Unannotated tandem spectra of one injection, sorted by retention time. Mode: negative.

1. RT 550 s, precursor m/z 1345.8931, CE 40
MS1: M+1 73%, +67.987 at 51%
103.9811	12
198.2522	10
279.2327	75
300.9986	100
504.3108	36
710.8924	20
711.0203	13
766.5392	46

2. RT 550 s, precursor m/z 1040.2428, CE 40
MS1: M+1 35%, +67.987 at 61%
83.9989	22
105.9443	23
112.9849	42
287.8408	23
300.9786	100
301.8048	23
599.0946	27

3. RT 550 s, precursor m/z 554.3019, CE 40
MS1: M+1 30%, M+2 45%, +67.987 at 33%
78.9586	18
169.8284	5
209.2151	5
224.0723	7
275.0666	5
279.2332	83
300.9697	16
301.0118	11
504.3096	100

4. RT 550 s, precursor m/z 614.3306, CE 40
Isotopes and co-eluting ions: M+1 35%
54.9162	20
78.9585	24
159.1333	28
255.2335	100
301.0048	62
416.8817	23
452.2852	66
488.3207	20
567.0028	24
614.3398	58

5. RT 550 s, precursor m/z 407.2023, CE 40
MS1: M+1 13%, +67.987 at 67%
59.0132	33
78.9584	16
112.9854	14
120.0367	12
152.9969	40
271.2277	54
300.9663	18
301.0072	52
339.2147	100
367.0019	17

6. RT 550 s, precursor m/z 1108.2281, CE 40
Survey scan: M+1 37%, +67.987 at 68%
112.9855	30
248.9619	17
300.9918	100
316.9524	14
577.5922	14
709.8610	15
709.9907	33
748.7119	14
999.3597	15

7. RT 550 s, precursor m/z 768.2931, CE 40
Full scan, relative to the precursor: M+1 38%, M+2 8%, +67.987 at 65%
78.9580	17
89.0561	3
112.9845	17
168.0439	6
214.0477	26
214.0742	14
279.2329	100
280.2364	39
281.2486	67
300.9969	10

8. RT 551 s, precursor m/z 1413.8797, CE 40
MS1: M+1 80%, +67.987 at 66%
112.9838	24
167.9827	12
300.9984	100
404.7815	11
559.3138	12
710.4390	24
1270.9872	14

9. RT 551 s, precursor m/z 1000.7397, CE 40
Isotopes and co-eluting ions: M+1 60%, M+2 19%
78.9582	13
253.1645	11
279.2330	100
300.9770	62
473.1543	11
507.8024	12
555.8539	12
709.7159	26
817.8458	13
1000.7443	58

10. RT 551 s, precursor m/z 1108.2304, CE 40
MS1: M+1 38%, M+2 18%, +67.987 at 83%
112.9856	17
205.8764	10
301.0016	100
303.2901	10
308.3569	12
383.7055	11
506.9631	10
509.4550	11
712.5767	25
824.1924	13

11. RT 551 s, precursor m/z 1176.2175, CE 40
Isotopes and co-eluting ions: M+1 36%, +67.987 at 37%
83.8994	44
84.0123	47
109.9783	49
112.9860	42
151.8124	43
209.2049	44
300.9889	100

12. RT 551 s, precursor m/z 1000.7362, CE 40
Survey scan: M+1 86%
115.0055	13
158.9135	15
194.1038	11
244.1719	13
267.8547	12
279.2332	100
300.9923	70
314.2372	13
409.1661	13
1000.7383	61

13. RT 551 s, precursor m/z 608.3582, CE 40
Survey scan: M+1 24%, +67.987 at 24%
76.9230	12
89.0232	100
300.9843	95
310.2885	14
416.7517	13
575.5421	14

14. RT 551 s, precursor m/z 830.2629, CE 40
279.2342	96
280.2397	68
281.2482	100
282.2556	54
300.9658	37
301.0143	37
395.8445	20

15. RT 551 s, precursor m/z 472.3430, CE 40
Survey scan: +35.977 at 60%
85.0839	9
301.0016	75
428.3567	15
472.3439	100

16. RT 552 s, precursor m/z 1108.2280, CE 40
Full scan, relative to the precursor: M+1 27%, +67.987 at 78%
102.0748	14
152.9893	14
213.7897	13
300.9799	100
301.0292	25
712.3281	31

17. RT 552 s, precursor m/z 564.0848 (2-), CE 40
78.9577	6
213.4847	5
213.5219	5
213.8204	5
213.8410	3
224.0689	7
279.2326	63
300.9883	4
504.2313	3
504.3094	100

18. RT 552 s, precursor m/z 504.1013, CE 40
78.9579	14
152.9951	2
168.0425	3
224.0690	9
242.0795	2
279.2329	100

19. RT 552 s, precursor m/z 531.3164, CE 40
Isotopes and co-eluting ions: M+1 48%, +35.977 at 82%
71.0066	19
76.0864	17
147.8796	17
151.0940	15
212.8597	19
279.2370	44
300.9850	100
507.0135	19

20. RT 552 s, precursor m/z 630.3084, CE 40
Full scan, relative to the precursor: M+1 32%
110.9746	100
218.1349	6
260.9385	6
300.9949	73
493.7696	6

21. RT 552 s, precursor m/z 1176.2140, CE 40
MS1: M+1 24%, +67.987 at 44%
83.9597	30
174.8783	30
300.9592	100
301.0171	77
734.1114	34

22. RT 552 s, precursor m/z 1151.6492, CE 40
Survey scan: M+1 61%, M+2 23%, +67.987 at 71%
112.9844	100
279.2354	20
300.9644	43
301.0078	98
365.2608	12
504.3112	15
562.2851	12
713.5546	39
825.4379	13
1108.4185	13

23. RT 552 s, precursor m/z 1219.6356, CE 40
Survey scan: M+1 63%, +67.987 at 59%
89.9008	6
112.9844	100
169.8225	5
180.9717	14
300.9652	26
301.0091	43
375.8227	6
715.4402	21
997.6369	6

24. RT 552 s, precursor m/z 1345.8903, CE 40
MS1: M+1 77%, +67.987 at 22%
279.2330	100
300.9737	41
301.0176	21
504.3099	73
542.9517	6
714.5460	9
714.6754	14
766.5393	55
814.6896	6
1340.6609	6

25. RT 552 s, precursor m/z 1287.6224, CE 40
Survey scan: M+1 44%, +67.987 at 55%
112.9847	100
180.9717	15
232.9062	10
248.9603	22
279.2333	18
300.9761	36
301.0172	17
345.0452	12
1018.1304	10
1107.5745	11

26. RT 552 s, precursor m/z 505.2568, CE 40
78.9578	18
152.9948	3
168.0423	4
224.0690	8
225.0725	3
279.2329	41
280.2363	100
300.9794	5

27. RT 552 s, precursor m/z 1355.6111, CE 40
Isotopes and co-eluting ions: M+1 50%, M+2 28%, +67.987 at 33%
112.9843	100
180.9717	24
248.9612	40
300.9650	78
301.0157	74
316.9487	20
345.9800	17
715.0576	24
715.2488	14

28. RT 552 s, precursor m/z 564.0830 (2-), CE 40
78.9579	5
168.0421	2
213.5037	4
224.0692	7
279.2330	84
504.3099	100

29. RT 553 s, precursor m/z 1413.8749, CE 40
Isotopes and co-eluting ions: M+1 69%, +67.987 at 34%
112.9841	26
213.8059	64
213.8260	78
213.8472	37
213.8734	17
213.9011	17
300.9536	19
301.0040	100
715.9200	22
716.1249	19

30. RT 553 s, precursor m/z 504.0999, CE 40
78.9578	13
152.9947	2
168.0423	4
224.0689	8
279.2328	100

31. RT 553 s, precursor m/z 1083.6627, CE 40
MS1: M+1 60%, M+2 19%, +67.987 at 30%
78.9580	9
224.0717	9
279.2323	78
300.9690	39
301.0157	29
414.7868	9
504.3109	100
564.3398	17
711.1414	9
956.8025	9

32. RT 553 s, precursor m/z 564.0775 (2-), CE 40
78.9578	8
152.9964	2
168.0441	3
224.0689	8
279.1844	3
279.2011	4
279.2330	100
300.9875	9
504.1853	3
504.3100	94

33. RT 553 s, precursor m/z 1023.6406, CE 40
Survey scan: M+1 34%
279.2336	94
300.9694	73
301.0135	68
504.3113	100
710.3695	42

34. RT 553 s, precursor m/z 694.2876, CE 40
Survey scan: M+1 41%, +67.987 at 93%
63.0747	7
209.2569	6
210.9405	7
300.9932	100
377.1589	7
572.0037	7

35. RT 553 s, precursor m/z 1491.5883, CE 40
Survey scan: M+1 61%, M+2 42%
112.9843	35
248.9596	15
300.9997	100
304.6976	11
316.9469	20
711.3851	27

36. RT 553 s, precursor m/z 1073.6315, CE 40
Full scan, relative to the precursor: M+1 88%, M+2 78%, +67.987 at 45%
183.8564	18
279.2370	26
300.9736	100
301.0158	47
580.2099	27
648.7899	23
709.9547	35
923.6477	21

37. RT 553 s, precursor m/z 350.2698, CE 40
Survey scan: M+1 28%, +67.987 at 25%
88.0392	100
350.2701	77

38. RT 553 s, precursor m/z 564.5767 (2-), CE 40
78.9579	9
152.9948	3
168.0423	2
213.5084	5
213.8067	3
213.8268	3
224.0689	8
279.2330	100
300.9914	2
504.3099	92

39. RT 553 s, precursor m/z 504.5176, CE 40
78.9578	13
152.9946	2
168.0424	3
224.0690	8
242.0798	2
279.2329	100
300.9875	2

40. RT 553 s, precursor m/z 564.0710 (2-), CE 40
78.9578	9
152.9964	3
168.0424	4
224.0689	10
279.1843	2
279.2002	3
279.2330	100
300.9715	4
504.3099	39
710.5872	2

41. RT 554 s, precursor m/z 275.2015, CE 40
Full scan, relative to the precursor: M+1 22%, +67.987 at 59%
59.0131	4
140.9964	4
214.9945	6
226.9950	4
231.2128	4
254.9894	8
261.0417	3
275.2019	100

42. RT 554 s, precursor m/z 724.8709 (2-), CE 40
112.9838	10
113.3751	8
127.2789	8
214.5026	100
279.2332	9
281.2469	13
300.9734	17
397.1353	16
493.8951	8
981.7575	8

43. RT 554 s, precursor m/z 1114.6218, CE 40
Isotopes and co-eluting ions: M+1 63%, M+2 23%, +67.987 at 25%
152.9961	13
216.2430	100
279.2358	21
300.9825	30
546.8743	14
595.3013	40

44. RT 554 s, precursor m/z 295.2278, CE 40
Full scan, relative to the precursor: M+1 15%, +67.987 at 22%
98.9556	11
98.9635	4
114.9887	5
130.9827	15
141.1290	6
158.9778	28
226.9684	6
249.2258	8
254.9877	4
295.2319	100

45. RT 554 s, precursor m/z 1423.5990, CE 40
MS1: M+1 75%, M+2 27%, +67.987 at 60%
112.9839	39
178.0124	10
248.9601	28
300.9839	100
316.9479	19
516.7326	11
658.8524	10
713.2237	31
897.8791	10
1269.5118	11

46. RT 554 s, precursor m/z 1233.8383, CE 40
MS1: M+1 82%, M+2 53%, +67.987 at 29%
255.2322	34
279.2332	75
300.9730	33
301.0134	13
418.8793	8
442.1495	8
516.9360	10
710.3565	13
714.5094	100
1058.2250	10

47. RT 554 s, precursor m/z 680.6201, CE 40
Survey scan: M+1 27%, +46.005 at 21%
59.0130	12
203.9389	11
281.2498	24
282.2548	14
300.9966	67
337.3520	23
383.3578	12
397.1360	20
398.1427	21
680.6218	100

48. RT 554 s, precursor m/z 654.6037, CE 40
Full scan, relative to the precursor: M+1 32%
122.8956	7
144.1898	8
193.1427	7
231.2525	9
300.9665	28
301.0100	43
309.3203	30
355.3239	17
496.5505	9
654.6047	100

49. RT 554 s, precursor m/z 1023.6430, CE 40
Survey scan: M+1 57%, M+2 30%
78.9585	30
267.3244	22
279.2332	99
300.9809	100
301.0326	37
396.0110	25
504.3145	70
686.2227	27
710.9672	24
802.9193	27

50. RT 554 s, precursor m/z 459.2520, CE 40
78.9582	5
179.0113	4
186.8986	3
215.1273	19
215.1536	13
243.2420	3
279.2328	100
300.9877	10
415.5034	3
459.2498	40

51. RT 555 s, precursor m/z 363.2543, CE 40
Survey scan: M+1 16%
114.9883	4
130.9832	12
158.9777	30
226.9658	13
295.2272	11
300.9652	6
301.0092	8
302.9886	5
322.9980	4
363.2539	100

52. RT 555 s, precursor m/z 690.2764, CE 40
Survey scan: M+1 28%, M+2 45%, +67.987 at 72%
78.9586	15
97.9806	19
98.0911	14
102.9567	23
179.9503	14
246.7763	19
255.2355	43
300.9929	100

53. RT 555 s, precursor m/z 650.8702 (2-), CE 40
115.9189	33
130.9425	20
174.9545	14
215.0057	100
215.0305	13
300.9951	36
339.5189	10
919.9710	11
947.2804	11
1080.1578	10

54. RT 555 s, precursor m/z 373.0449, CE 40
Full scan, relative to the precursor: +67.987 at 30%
208.9758	44
218.0108	30
218.0384	27
225.0069	55
228.9927	14
282.9988	11
300.9980	15
333.0038	14
357.0134	100
358.9992	16

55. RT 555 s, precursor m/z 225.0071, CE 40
74.9897	17
78.9579	14
89.0233	12
151.0075	9
157.0123	6
179.0571	6
204.9896	22
208.9758	100
214.0267	43
225.0079	94

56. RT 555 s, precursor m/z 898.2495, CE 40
159.0669	15
194.0736	14
230.7978	13
300.9831	100
321.7752	14
504.1427	14
709.5157	27

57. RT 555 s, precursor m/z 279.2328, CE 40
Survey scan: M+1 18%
279.1410	1
279.1831	2
279.2005	3
279.2330	100

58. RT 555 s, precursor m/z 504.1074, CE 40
78.9579	14
152.9954	3
168.0422	3
224.0692	9
242.0793	3
279.2330	100
300.9925	3

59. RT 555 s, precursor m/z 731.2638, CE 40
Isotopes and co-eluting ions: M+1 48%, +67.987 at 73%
92.0440	18
180.1969	18
200.9799	18
217.2526	18
218.0173	100
300.9782	22
484.2369	19
506.5362	17
652.1500	17
672.0224	18

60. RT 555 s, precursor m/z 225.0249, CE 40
74.9896	21
76.9869	7
78.9587	14
89.0241	14
151.0072	10
176.9980	7
204.9899	28
208.9756	100
214.7735	10
214.7986	34

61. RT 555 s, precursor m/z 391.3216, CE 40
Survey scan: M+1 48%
214.7668	11
214.8080	8
214.8394	3
261.8349	3
266.9889	3
300.9759	3
302.9916	3
307.9940	3
370.9993	4
391.3225	100

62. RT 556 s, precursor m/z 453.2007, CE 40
112.9845	100
180.9722	22
185.0781	2
206.0580	4
223.1501	5
248.9604	41
256.2359	4
301.0003	3
316.9469	5
453.2018	38

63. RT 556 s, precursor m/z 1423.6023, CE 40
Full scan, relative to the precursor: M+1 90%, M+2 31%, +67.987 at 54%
112.9845	100
180.9709	19
248.9603	52
300.9745	69
316.9469	47
324.2398	25
355.6552	24
539.5280	22

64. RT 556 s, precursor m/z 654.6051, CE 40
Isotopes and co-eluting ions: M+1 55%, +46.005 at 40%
213.7662	12
213.7932	24
213.8154	57
213.8356	47
213.8591	22
213.8875	12
300.9908	50
309.3206	29
579.6681	11
654.6061	100

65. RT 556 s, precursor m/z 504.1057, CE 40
78.9579	13
152.9952	2
168.0420	3
215.9091	4
224.0692	8
242.0783	2
279.2330	100

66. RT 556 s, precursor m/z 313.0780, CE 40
74.9895	30
91.0208	100
93.0007	10
174.9576	7
215.8476	7
215.8819	17
215.9200	15
252.9911	11
272.9988	12
300.9961	10

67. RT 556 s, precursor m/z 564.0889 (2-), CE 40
78.9579	9
168.0430	4
224.0690	9
279.2330	96
300.9803	6
504.3102	100

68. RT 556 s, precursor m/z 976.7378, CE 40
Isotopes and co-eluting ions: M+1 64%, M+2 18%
78.9584	24
255.2363	30
279.2325	100
300.9632	24
301.0067	73
357.3403	10
478.9202	10
631.0836	11
710.4727	23
976.7386	78

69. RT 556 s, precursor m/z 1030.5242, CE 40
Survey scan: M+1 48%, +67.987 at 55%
88.8697	19
112.9855	28
182.0921	18
300.9664	42
301.0081	100
709.4926	38
709.6224	21
890.3708	20
965.2849	19
1007.3837	24

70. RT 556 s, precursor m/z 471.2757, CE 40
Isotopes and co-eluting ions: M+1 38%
179.0366	10
205.0516	14
206.0574	41
273.2241	9
300.9959	70
323.6630	9
409.3183	15
427.3267	21
453.2636	100
459.7319	9

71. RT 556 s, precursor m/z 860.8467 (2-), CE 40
152.9951	39
215.4350	100
222.9994	14
241.0117	64
279.2336	78
280.2362	41
281.2484	91
282.2513	47
300.9995	21
670.6443	10

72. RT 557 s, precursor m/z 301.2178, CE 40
164.9285	9
197.0045	5
216.0979	9
216.1394	8
240.9920	8
252.9916	5
261.0016	4
280.9892	4
284.9945	6
301.2166	100

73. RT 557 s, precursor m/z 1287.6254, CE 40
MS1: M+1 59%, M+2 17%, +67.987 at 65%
112.9844	100
131.9300	12
248.9602	31
300.9930	82
534.0056	14
551.7515	12
573.5175	13
710.4415	27
750.0416	13
815.2978	14

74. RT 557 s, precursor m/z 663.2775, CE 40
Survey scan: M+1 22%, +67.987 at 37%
78.9583	29
80.9232	23
152.9963	33
172.8911	21
279.2364	52
282.2339	23
300.9651	38
301.0077	100
448.4789	21
595.3005	95

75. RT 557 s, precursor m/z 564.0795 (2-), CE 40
78.9578	8
152.9964	3
168.0448	3
224.0685	7
279.1842	3
279.2012	3
279.2330	93
300.9876	6
504.3101	100

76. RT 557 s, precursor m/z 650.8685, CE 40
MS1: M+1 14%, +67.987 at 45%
115.9205	22
174.9577	21
232.2501	22
251.1580	28
252.7804	24
300.9708	100
301.0143	64
615.9402	27

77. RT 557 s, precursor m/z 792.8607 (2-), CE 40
112.9837	15
152.2056	13
228.9113	15
237.2927	14
300.9674	69
301.0111	100
716.5407	42
716.6898	24
728.2675	14
1323.9919	13

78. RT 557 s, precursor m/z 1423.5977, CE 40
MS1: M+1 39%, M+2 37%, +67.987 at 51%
112.9840	55
248.9594	43
300.9499	48
301.0083	100
301.0700	21
716.6323	33
754.2695	20

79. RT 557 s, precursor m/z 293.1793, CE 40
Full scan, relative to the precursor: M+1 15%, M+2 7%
89.0232	5
96.9589	69
157.0108	4
220.1494	1
221.1572	3
236.1089	3
252.9917	1
293.1794	100

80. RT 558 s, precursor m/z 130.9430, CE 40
62.4566	100
82.8401	79

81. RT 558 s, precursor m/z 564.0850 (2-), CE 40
78.9579	12
152.9968	3
168.0440	3
224.0688	9
242.0822	3
279.2010	3
279.2329	100
300.9981	10
504.3096	83
711.3939	3

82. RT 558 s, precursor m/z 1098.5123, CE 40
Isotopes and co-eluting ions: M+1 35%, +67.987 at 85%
112.9851	34
159.2062	26
300.9745	100
301.0166	49
419.8012	22
611.2056	26
708.3237	24
709.9511	40
780.1961	23
893.8168	27

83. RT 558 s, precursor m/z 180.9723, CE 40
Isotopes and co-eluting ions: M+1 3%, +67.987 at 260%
59.0126	2
71.0126	3
89.0232	4
101.0233	3
112.9845	100
149.0088	4

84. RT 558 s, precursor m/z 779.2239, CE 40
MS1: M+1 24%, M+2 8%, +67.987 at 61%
152.9960	13
216.8983	100
300.9779	22
301.0124	11
310.9601	15
322.7000	11
414.9850	12
507.2777	20
734.5717	14

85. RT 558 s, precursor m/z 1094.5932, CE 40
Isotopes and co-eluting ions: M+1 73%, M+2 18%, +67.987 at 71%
105.1233	7
125.9387	8
151.0142	10
279.2361	13
300.9832	100
507.2784	26
714.2034	26
1074.1564	8

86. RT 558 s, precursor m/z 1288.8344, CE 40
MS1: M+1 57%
112.9840	28
152.9946	33
226.8876	14
279.2314	94
300.9456	26
301.0013	77
507.2740	100
714.1779	23
911.4739	16

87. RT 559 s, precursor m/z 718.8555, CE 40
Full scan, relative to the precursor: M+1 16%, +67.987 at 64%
137.0244	11
214.2353	54
214.2611	100
278.7843	10
281.2510	12
282.2547	18
292.7615	11
300.9950	40
509.8943	11

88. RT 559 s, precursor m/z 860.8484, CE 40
78.9583	14
108.9004	6
214.0564	100
277.1822	6
279.2363	8
280.2398	8
281.2501	12
282.2554	7
300.9759	17
301.0176	12

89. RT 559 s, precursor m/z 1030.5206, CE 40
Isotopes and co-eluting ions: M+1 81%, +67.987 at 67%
112.9851	60
178.1342	28
243.2658	29
300.9913	100
320.6925	27
424.3174	31
715.6918	32

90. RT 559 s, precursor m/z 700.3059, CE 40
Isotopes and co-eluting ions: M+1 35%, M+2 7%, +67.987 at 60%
109.8515	9
112.9845	100
162.0541	9
180.9737	11
300.9682	27
301.0109	31

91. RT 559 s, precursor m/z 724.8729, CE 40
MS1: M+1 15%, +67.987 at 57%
51.0202	19
52.0496	21
54.0006	19
112.9852	44
255.2345	38
300.9622	39
301.0044	100
710.9962	47

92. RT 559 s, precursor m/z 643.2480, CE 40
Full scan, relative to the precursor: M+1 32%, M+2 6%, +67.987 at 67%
50.9164	7
78.9587	10
152.9971	29
279.2330	78
300.9808	33
416.9068	5
507.2727	100
536.2110	8
589.7521	6

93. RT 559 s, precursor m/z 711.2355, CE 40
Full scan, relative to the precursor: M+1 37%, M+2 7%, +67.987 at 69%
55.0494	9
76.9032	9
78.9586	16
152.9965	37
279.2336	62
300.9975	47
308.2405	10
310.9585	18
460.0314	11
507.2725	100

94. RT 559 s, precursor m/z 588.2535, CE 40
78.9587	12
112.9846	26
196.0406	10
214.2292	30
214.2554	12
248.9631	8
255.2329	100
301.0060	7
452.2788	88
520.2668	28

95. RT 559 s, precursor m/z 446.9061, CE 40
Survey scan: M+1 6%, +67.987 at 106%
81.0340	5
118.9660	4
123.0438	12
146.9602	45
174.9555	100
174.9780	10
186.9382	7
242.9429	46
300.9806	10
310.9602	8

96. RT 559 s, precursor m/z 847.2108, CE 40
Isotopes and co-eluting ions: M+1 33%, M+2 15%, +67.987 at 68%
62.5210	27
62.5241	13
101.8392	14
141.0226	13
236.6576	12
300.9854	100
710.2490	36

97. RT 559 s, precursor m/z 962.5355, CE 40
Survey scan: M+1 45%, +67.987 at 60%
112.9855	39
300.9763	100
301.0181	30
408.1454	15
469.8036	14
676.9623	16
710.9480	26

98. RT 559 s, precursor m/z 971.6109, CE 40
255.2328	100
300.9290	15
300.9921	78
321.3240	15
452.2770	88
535.4451	15
588.1479	18
710.6306	18
779.8455	15

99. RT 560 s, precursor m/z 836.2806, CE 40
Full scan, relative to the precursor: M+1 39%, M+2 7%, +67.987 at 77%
112.9851	27
218.9923	24
301.0065	100
610.1457	26

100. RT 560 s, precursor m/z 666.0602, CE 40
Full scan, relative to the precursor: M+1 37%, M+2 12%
159.1017	5
184.0422	25
236.8032	6
301.0007	34
666.0591	100

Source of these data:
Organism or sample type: Triticum aestivum
Acquired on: Thermo Q Exactive HF-X Orbitrap
Sample: method: negative polarity, C18; material: grain; strain: Zhoumai 22; extract: 80% methanol; sample source: wheat grains; cultivar: ZM22
Project: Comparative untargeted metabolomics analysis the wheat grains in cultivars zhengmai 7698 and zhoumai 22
